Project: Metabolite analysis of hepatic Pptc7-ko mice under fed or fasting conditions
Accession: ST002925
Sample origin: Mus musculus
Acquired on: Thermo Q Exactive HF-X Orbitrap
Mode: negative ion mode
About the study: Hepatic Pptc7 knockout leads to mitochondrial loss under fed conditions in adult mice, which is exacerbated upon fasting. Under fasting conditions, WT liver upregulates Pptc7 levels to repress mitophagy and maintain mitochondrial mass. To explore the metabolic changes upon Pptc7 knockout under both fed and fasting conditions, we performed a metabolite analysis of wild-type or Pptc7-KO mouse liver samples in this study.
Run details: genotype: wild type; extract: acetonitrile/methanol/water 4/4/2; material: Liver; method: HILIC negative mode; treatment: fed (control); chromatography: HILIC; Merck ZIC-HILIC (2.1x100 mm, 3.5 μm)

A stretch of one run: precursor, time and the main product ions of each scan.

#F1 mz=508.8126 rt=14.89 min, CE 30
508.813 <1.000>
490.802 <0.394>
472.795 <0.007>
412.825 <0.046>
229.753 <0.009>
228.797 <0.005>

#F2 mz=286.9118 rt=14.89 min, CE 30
232.924 <1.000>
214.914 <0.011>

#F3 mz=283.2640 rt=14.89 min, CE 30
283.264 <1.000>
201.025 <0.006>

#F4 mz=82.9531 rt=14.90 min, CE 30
82.953 <1.000>
66.958 <0.038>

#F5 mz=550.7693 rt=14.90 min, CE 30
550.769 <1.000>
538.468 <0.018>
532.758 <0.533>
531.608 <0.022>
509.269 <0.017>
508.813 <0.032>
490.802 <0.018>
413.079 <0.018>
311.685 <0.016>
300.061 <0.031>
274.880 <0.125>
226.859 <0.020>
226.846 <0.027>
206.035 <0.015>
199.060 <0.015>
181.214 <0.015>
141.953 <0.014>
96.944 <0.016>
86.913 <0.015>

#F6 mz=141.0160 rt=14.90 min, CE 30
134.028 <0.083>
119.095 <0.084>
96.911 <0.098>
59.013 <1.000>
54.007 <0.089>

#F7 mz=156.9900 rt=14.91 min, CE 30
96.975 <0.017>
61.017 <0.060>
60.016 <0.017>
59.013 <1.000>

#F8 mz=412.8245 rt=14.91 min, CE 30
412.825 <1.000>
370.868 <0.005>
82.953 <0.029>

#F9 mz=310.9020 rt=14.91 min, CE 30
292.891 <0.596>
274.881 <1.000>
232.924 <0.019>

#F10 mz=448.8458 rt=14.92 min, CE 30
412.825 <1.000>
370.868 <0.012>

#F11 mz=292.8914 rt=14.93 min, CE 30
292.891 <0.254>
274.881 <1.000>
232.924 <0.201>

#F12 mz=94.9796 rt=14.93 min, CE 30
94.980 <0.259>
76.969 <1.000>
76.925 <0.014>

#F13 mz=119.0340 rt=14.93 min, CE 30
114.297 <0.822>
96.425 <0.753>
94.029 <1.000>
78.300 <0.775>
67.278 <0.842>
66.906 <0.767>
52.229 <0.784>
50.637 <0.764>

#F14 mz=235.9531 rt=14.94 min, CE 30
217.909 <0.036>
61.987 <1.000>

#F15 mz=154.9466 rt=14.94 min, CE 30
154.947 <0.260>
136.936 <0.029>
59.013 <1.000>

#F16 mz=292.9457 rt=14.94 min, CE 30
274.881 <1.000>
232.924 <0.203>

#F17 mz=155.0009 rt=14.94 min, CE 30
136.936 <0.030>
59.013 <1.000>
58.983 <0.014>

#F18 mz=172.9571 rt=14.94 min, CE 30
172.957 <0.133>
154.947 <1.000>
154.822 <0.013>
136.936 <0.011>
76.969 <0.012>

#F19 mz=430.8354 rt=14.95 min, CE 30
412.825 <1.000>

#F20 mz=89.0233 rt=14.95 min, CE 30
89.023 <1.000>
87.008 <0.015>
85.881 <0.011>
71.013 <0.014>
54.068 <0.009>

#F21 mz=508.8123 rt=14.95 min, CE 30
508.813 <1.000>
490.802 <0.448>
478.772 <0.005>
472.794 <0.011>
412.824 <0.050>
229.762 <0.008>
176.075 <0.005>

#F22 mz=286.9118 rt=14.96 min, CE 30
232.924 <1.000>

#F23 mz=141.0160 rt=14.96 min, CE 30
121.109 <0.139>
98.066 <0.097>
81.073 <0.088>
61.891 <0.087>
59.013 <1.000>
52.054 <0.084>

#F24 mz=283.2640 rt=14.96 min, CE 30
283.264 <1.000>
201.025 <0.007>

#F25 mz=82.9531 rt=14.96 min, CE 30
82.953 <1.000>
66.958 <0.037>

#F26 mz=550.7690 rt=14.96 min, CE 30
550.769 <1.000>
532.758 <0.513>
383.311 <0.019>
274.881 <0.122>
244.143 <0.020>
241.776 <0.019>
234.912 <0.021>
130.116 <0.020>
85.885 <0.019>
74.056 <0.023>
53.922 <0.017>
52.035 <0.018>

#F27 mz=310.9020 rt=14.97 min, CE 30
292.891 <0.583>
274.881 <1.000>
232.924 <0.019>

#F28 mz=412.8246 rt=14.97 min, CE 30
412.825 <1.000>
82.953 <0.029>

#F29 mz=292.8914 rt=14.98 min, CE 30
292.891 <0.255>
274.881 <1.000>
232.924 <0.197>

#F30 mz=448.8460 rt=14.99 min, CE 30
412.825 <1.000>
370.868 <0.014>

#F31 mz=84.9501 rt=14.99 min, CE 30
84.950 <1.000>
68.955 <0.032>

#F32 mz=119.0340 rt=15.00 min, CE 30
114.983 <1.000>
91.484 <0.896>
85.588 <0.934>
85.216 <0.900>
69.453 <0.946>
60.201 <0.857>
53.454 <0.901>
52.064 <0.840>

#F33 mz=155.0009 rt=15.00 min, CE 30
136.936 <0.029>
59.013 <1.000>
58.983 <0.015>

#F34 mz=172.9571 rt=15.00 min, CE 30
172.957 <0.134>
154.947 <1.000>
154.822 <0.011>
136.936 <0.012>
76.969 <0.011>

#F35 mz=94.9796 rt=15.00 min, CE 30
94.980 <0.263>
76.969 <1.000>

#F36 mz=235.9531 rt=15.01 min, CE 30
217.909 <0.035>
61.987 <1.000>
61.956 <0.011>

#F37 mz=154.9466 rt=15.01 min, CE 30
154.946 <0.279>
136.936 <0.028>
59.013 <1.000>
58.983 <0.017>

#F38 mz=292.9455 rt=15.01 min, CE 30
274.881 <1.000>
232.924 <0.207>

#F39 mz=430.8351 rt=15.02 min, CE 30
412.825 <1.000>

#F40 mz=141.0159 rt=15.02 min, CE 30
131.744 <0.072>
114.332 <0.074>
107.287 <0.095>
104.331 <0.076>
79.717 <0.082>
63.083 <0.063>
59.013 <1.000>

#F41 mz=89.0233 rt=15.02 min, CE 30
89.023 <1.000>
87.008 <0.020>
71.013 <0.029>
67.063 <0.010>
52.960 <0.011>

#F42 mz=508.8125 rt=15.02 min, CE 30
508.813 <1.000>
490.802 <0.455>
472.793 <0.008>
412.825 <0.047>
227.089 <0.008>
227.076 <0.007>

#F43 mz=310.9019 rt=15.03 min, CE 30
292.891 <0.551>
274.881 <1.000>
232.925 <0.021>

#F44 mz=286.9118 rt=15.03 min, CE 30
232.924 <1.000>
232.694 <0.012>

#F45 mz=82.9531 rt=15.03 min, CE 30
82.953 <1.000>
66.958 <0.035>

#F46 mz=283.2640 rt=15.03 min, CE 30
283.264 <1.000>
201.025 <0.009>

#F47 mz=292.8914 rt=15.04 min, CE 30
292.891 <0.239>
274.881 <1.000>
232.924 <0.209>

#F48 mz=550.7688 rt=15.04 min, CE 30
550.769 <1.000>
532.758 <0.550>
532.723 <0.011>
331.154 <0.019>
274.881 <0.105>
227.879 <0.025>
227.869 <0.023>
201.031 <0.022>
159.826 <0.017>
158.187 <0.023>
153.050 <0.020>
147.984 <0.018>
104.132 <0.017>
87.937 <0.018>
85.886 <0.019>
61.031 <0.017>

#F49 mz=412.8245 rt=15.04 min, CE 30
412.825 <1.000>
370.868 <0.006>
82.953 <0.029>

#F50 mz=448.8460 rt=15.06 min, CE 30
412.825 <1.000>
370.867 <0.014>

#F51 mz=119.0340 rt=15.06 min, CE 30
107.963 <0.864>
97.367 <1.000>
67.218 <0.803>
64.939 <0.855>
60.646 <0.825>
51.309 <0.811>
